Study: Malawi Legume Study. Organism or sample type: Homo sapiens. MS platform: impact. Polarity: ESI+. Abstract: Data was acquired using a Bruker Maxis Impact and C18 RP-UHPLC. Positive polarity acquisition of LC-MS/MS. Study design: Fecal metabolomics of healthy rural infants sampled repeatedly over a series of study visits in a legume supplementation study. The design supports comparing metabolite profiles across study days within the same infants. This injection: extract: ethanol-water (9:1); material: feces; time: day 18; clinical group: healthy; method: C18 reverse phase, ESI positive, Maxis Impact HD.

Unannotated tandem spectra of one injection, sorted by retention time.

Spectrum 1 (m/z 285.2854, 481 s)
strong (>30%): 285.2836
medium (5-30%): 153.1320 247.2466 98.9629 184.8972 196.1830 80.9408 109.1038 125.0849 149.1278 167.1892 205.1398 229.0638 230.2114 89.0674 110.1051 93.0615 97.0674 118.0866 215.2036 283.2796 107.0893 283.7042 83.0880 103.0752 187.1781 117.9633 267.1601

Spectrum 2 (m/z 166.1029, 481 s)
strong (>30%): 166.1020 124.0904
medium (5-30%): 125.0729 148.0905 125.0955 144.0722 81.0436
weak (<5%): 121.0824 149.0899 150.0556 126.0677 112.0955 81.0704 122.9857 83.0580 105.0474 151.0120 84.0432

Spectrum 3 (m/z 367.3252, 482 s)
strong (>30%): 367.3267 365.1443
weak (<5%): 201.1677 237.1081 365.3122 121.1072 135.1205 168.0423 181.0882 198.8710 161.1184 293.2131 302.2528 309.2120 365.2381 365.3752 158.9664 172.9988 302.8649 107.9675 161.1352 159.1073 169.0368 173.1183 284.2618 293.1460 365.0845 244.8561

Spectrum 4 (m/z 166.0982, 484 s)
strong (>30%): 124.0887
medium (5-30%): 148.0907 125.0894 149.0929
weak (<5%): 123.0929 125.1171 83.0639 84.0436 107.0635 150.0728 151.0121 81.0432 108.0669

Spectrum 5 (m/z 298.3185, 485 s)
strong (>30%): 298.3160
medium (5-30%): 184.8955 252.8902 88.0774 258.1770 259.2036 169.1643 239.0909 137.0999 225.1087

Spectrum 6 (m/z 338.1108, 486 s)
strong (>30%): 298.3169
medium (5-30%): 336.1892 298.2523 295.1078 256.2589 184.9862 179.0854 249.1273 259.7476 93.0735 259.9364 266.2785 295.1962 103.0389 121.1033 274.0883 306.1441 336.1357 251.9705 252.8741 151.0176 198.8627 209.0809 202.9929 242.2566 299.3155 200.9581 279.3090

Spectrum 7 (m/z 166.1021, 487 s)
strong (>30%): 124.0902 166.1012
medium (5-30%): 125.0841 83.0582
weak (<5%): 151.0138 81.0267 148.0935 125.0657 137.0527 126.0759

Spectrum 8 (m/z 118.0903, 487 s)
strong (>30%): 118.0889 118.1259
medium (5-30%): 117.9620 117.9795 116.9738

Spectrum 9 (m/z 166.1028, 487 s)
strong (>30%): 124.0895 166.1016
medium (5-30%): 149.0938 84.0456 107.0633 148.0746
weak (<5%): 85.0382 125.0445

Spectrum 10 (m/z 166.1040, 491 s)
strong (>30%): 166.1015 124.0905
medium (5-30%): 125.0827 125.0981 148.0900
weak (<5%): 123.0963 93.0701 84.0465 151.0158 87.8768 109.1028 126.1477 139.0849 126.0190

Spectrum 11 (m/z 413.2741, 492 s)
strong (>30%): 413.2745 109.1044
medium (5-30%): 140.0712 301.1440 411.2051 120.0917 168.9896 411.3182 184.8949 80.9439 108.9857 171.0099 185.1406 189.0248 284.7566 245.0040 339.1962 356.1036 274.1310 140.1532 243.1784 369.8323 229.0037 324.2180 306.3304 354.3453 189.0642 281.9221

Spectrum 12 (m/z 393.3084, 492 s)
strong (>30%): 149.0258 167.0373 393.3041
medium (5-30%): 113.1344 150.0288 296.1257 379.4643 133.0967 121.0349 170.1225 149.1010 184.8910 199.1390 335.0087 391.1965 193.1217 267.0789 109.1070 128.9569 159.0841 191.0155 211.1014 281.1557 308.1086 160.1260 347.1232 391.3437 217.0998

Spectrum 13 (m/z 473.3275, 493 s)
strong (>30%): 361.2033 473.3313 471.3442 249.0769 417.2578 305.1361
medium (5-30%): 362.2014 104.0083 168.0416 122.0438 90.9810 184.8923 418.2716 363.2000 417.2001 267.1275 177.0197 218.9281 263.2444 139.0755 425.2711 470.4025 419.2479 255.0998 331.1595 471.2596 191.0524 281.1106

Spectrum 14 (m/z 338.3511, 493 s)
strong (>30%): 338.3460
medium (5-30%): 322.3313 97.1031 205.0488 260.0757 111.1221 142.1259 321.3232 100.0805 198.1881 283.2988 109.1026 132.9995 135.1233 209.0839 296.1554 300.1129 200.8649 82.9494 299.2930 133.0754 177.0896 184.1700 282.1210 128.1058 153.1311 295.2141

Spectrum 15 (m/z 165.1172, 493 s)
strong (>30%): 124.0900 165.1145
medium (5-30%): 107.0624 148.0889 123.0958 84.0465 125.0889

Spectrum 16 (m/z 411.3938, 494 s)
strong (>30%): 109.1033 127.1138
medium (5-30%): 267.2798 184.8945 393.3807 83.0879 191.1322 186.0552 186.8072 263.9509 394.3531 135.0081 366.4288 373.3662 281.0088 301.1549 235.1328 343.2190 347.2211 342.7852 262.9630 343.9114 396.2675 97.0287 397.2949
weak (<5%): 390.1821 409.2637 411.3949

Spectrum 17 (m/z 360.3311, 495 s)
strong (>30%): 360.3351
medium (5-30%): 184.8967 163.0786 226.9507 346.8405 90.9802 323.7775 255.2409 164.9356 220.9601 219.0572 358.3370 184.9931 204.1485

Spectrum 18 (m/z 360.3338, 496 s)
strong (>30%): 360.3320
medium (5-30%): 169.9100 101.0757 268.0357 90.9760 242.0530 252.8928 122.0989 155.0696 226.9649 105.0056 208.9395
weak (<5%): 177.0948 241.0281 243.0574

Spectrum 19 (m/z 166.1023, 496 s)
strong (>30%): 166.1028 124.0907
medium (5-30%): 124.0676
weak (<5%): 107.0658 125.0751 84.0491 149.0947 126.0791 83.0577 148.0924 151.0147

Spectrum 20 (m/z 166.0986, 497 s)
strong (>30%): 166.1013 124.0907
medium (5-30%): 125.0940 125.0772 148.0913
weak (<5%): 83.0611 150.0667 126.1005 84.0460 109.0787 152.0178 123.0901

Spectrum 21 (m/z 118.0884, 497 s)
strong (>30%): 118.0886
medium (5-30%): 81.0679 100.1156

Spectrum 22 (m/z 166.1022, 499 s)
strong (>30%): 166.1030 124.0897
medium (5-30%): 125.0752 84.0468 123.0926 148.0891 107.0624
weak (<5%): 124.0275 123.8970 82.0295 120.0580 85.0398 149.0864 151.0141 83.0630

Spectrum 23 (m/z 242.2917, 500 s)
strong (>30%): 242.2908
medium (5-30%): 183.1038 99.0837 123.0440 202.9144 215.0982 82.9383 126.0275 197.0865 186.1068

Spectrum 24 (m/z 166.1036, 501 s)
strong (>30%): 166.1024 124.0899
medium (5-30%): 125.0875 148.0879
weak (<5%): 81.0431 83.0633 125.1143 95.0629 150.0703 123.8296 134.0545

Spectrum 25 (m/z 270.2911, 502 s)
strong (>30%): 270.2873
medium (5-30%): 230.1470 123.0440 162.0723 124.0898 123.1209 231.1249 213.8345 200.8674 172.0913

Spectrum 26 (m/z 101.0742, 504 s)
strong (>30%): 101.0731
weak (<5%): 83.0882

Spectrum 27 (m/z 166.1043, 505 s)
strong (>30%): 166.1024 124.0893
medium (5-30%): 125.0740 107.0614 149.0753
weak (<5%): 148.0933 81.0443 108.0072 127.0423 84.0487 109.0801

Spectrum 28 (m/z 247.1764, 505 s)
strong (>30%): 124.0897
medium (5-30%): 148.0901 247.1750 125.0946 165.1188 80.9497 83.0619 162.1053 137.1038
weak (<5%): 202.1458 107.9669 189.1180 199.0494 188.1224 190.9790 163.1289

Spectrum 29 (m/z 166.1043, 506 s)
strong (>30%): 166.1020 124.0896
medium (5-30%): 125.0747 83.0618 107.0637
weak (<5%): 148.0967 147.0921 84.0461 149.0877 149.0686 108.0518 137.1083

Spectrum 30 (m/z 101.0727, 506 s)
strong (>30%): 101.0737
medium (5-30%): 98.0102
